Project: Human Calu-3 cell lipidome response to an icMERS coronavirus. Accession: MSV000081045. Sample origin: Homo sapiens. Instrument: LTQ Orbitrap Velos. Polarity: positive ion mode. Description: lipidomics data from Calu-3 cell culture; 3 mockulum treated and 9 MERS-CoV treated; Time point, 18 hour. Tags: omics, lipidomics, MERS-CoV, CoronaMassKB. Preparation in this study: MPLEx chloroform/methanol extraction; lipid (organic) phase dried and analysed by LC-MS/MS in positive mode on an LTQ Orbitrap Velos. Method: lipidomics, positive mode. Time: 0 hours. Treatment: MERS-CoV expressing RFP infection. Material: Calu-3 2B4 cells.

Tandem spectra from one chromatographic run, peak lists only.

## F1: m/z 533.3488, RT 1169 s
181.1195 ... 8
193.1335 ... 14
295.8429 ... 13
309.2948 ... 10
313.2019 ... 9
325.3897 ... 10
413.3291 ... 9
448.2921 ... 15
451.0057 ... 28
457.4811 ... 17
471.2034 ... 11
473.4629 ... 52
474.3925 ... 13
475.4442 ... 33
477.3516 ... 22
487.2034 ... 26
489.5192 ... 13
497.3997 ... 9
514.6690 ... 12
515.4616 ... 100
516.4268 ... 22
524.9228 ... 30

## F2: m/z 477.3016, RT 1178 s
118.0752 ... 3
155.9787 ... 3
205.2560 ... 3
225.2465 ... 3
236.1735 ... 2
307.1118 ... 4
308.1130 ... 19
309.1154 ... 19
314.2778 ... 6
338.9896 ... 3
363.1733 ... 13
364.1751 ... 62
365.1773 ... 93
397.9637 ... 3
414.7272 ... 3
416.2229 ... 10
421.2422 ... 16
433.2318 ... 17
434.2356 ... 100
449.2000 ... 3
470.7881 ... 3
471.9208 ... 3

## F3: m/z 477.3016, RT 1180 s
363.2405 ... 1
364.2125 ... 8
365.2697 ... 11
415.3468 ... 2
416.2671 ... 7
417.3828 ... 2
419.2022 ... 10
420.2746 ... 31
421.2169 ... 100
433.4281 ... 1
434.3223 ... 5
458.2209 ... 1
459.3586 ... 9
460.3515 ... 3

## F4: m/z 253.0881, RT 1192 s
81.1027 ... 5
95.1091 ... 6
97.1055 ... 7
99.0854 ... 4
111.1200 ... 8
123.0734 ... 10
141.1118 ... 5
151.0606 ... 13
165.1810 ... 8
169.1283 ... 31
175.1754 ... 7
179.2081 ... 5
189.2253 ... 5
193.0506 ... 26
195.0671 ... 47
196.1584 ... 15
197.1851 ... 6
210.9826 ... 50
217.2774 ... 11
225.2179 ... 6
235.1904 ... 100
236.2086 ... 9

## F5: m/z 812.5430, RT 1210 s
207.9241 ... 20
473.0970 ... 1
605.6077 ... 19
606.7535 ... 3
613.5295 ... 2
627.6100 ... 100
714.6505 ... 10
715.6394 ... 4
725.5164 ... 14
726.1543 ... 1
726.7718 ... 2
727.5109 ... 2
752.3826 ... 1
753.5591 ... 2
754.6711 ... 1
794.3854 ... 1
795.7012 ... 2

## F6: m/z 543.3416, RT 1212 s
215.1330 ... 27
235.1837 ... 12
269.2925 ... 9
283.3422 ... 21
315.2621 ... 13
403.4254 ... 10
430.4565 ... 24
458.1545 ... 32
458.9587 ... 11
470.4219 ... 12
472.4081 ... 12
482.2021 ... 11
483.2061 ... 20
484.2089 ... 12
485.3305 ... 89
499.6539 ... 15
507.5282 ... 12
512.4987 ... 11
525.3257 ... 100
526.2419 ... 59
527.0613 ... 22
535.0606 ... 74

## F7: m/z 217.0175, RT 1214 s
66.9235 ... 2
95.0150 ... 3
110.9626 ... 14
113.9318 ... 2
115.0653 ... 4
123.1493 ... 3
128.8716 ... 6
142.9968 ... 2
147.1197 ... 6
155.0080 ... 71
157.0774 ... 100
157.9790 ... 14
159.1122 ... 3
161.1479 ... 4
171.0905 ... 2
173.0057 ... 40
175.0299 ... 20
175.8836 ... 36
189.0467 ... 7
189.7920 ... 3
199.0339 ... 60
200.1913 ... 4

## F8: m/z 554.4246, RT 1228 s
173.0928 ... 1
255.1797 ... 26
256.1024 ... 1
398.2843 ... 1
421.4391 ... 1
451.2349 ... 1
456.3896 ... 1
468.9829 ... 1
494.0746 ... 3
495.0597 ... 2
496.3211 ... 3
509.9091 ... 2
511.3779 ... 1
518.1229 ... 1
519.3846 ... 2
522.7079 ... 1
526.6914 ... 1
527.8386 ... 1
529.3732 ... 2
536.4697 ... 17
537.4597 ... 100
546.5154 ... 2

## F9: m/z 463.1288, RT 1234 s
193.0381 ... 9
255.1343 ... 18
269.2319 ... 6
291.3018 ... 5
305.2159 ... 9
306.2612 ... 6
309.3692 ... 7
333.2622 ... 10
341.1989 ... 5
347.2876 ... 6
349.3052 ... 5
381.1326 ... 6
403.3094 ... 26
404.2990 ... 6
405.3153 ... 11
419.2973 ... 11
420.4127 ... 11
427.3766 ... 8
444.5102 ... 25
445.3220 ... 100
446.2082 ... 39
454.4171 ... 5

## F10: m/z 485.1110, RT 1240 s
123.0497 ... 3
132.9630 ... 100
146.9626 ... 8
151.0242 ... 4
153.0551 ... 3
168.9836 ... 14
187.0656 ... 8
243.1474 ... 3
260.2646 ... 3
279.1261 ... 6
285.1523 ... 4
303.2818 ... 4
315.1402 ... 4
333.1841 ... 13
335.2276 ... 6
351.1717 ... 31
425.2793 ... 4
449.3161 ... 3
466.3687 ... 9
467.3650 ... 20
468.3181 ... 5
477.1087 ... 3

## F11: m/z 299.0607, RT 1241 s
92.9076 ... 50
95.0850 ... 100
105.0330 ... 56
109.1012 ... 83
128.8533 ... 48
187.1147 ... 76
229.1271 ... 50
243.1742 ... 78
292.8284 ... 54

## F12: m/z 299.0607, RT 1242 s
109.0632 ... 7
135.1016 ... 5
149.1151 ... 5
169.1916 ... 5
199.1303 ... 18
201.1804 ... 4
211.0983 ... 7
215.2247 ... 12
217.1390 ... 6
225.0388 ... 9
229.2324 ... 7
239.2523 ... 20
240.2544 ... 10
241.2633 ... 10
243.3028 ... 6
249.1921 ... 4
254.2826 ... 4
256.2222 ... 5
257.2477 ... 10
280.2711 ... 15
281.2704 ... 100
283.1095 ... 40
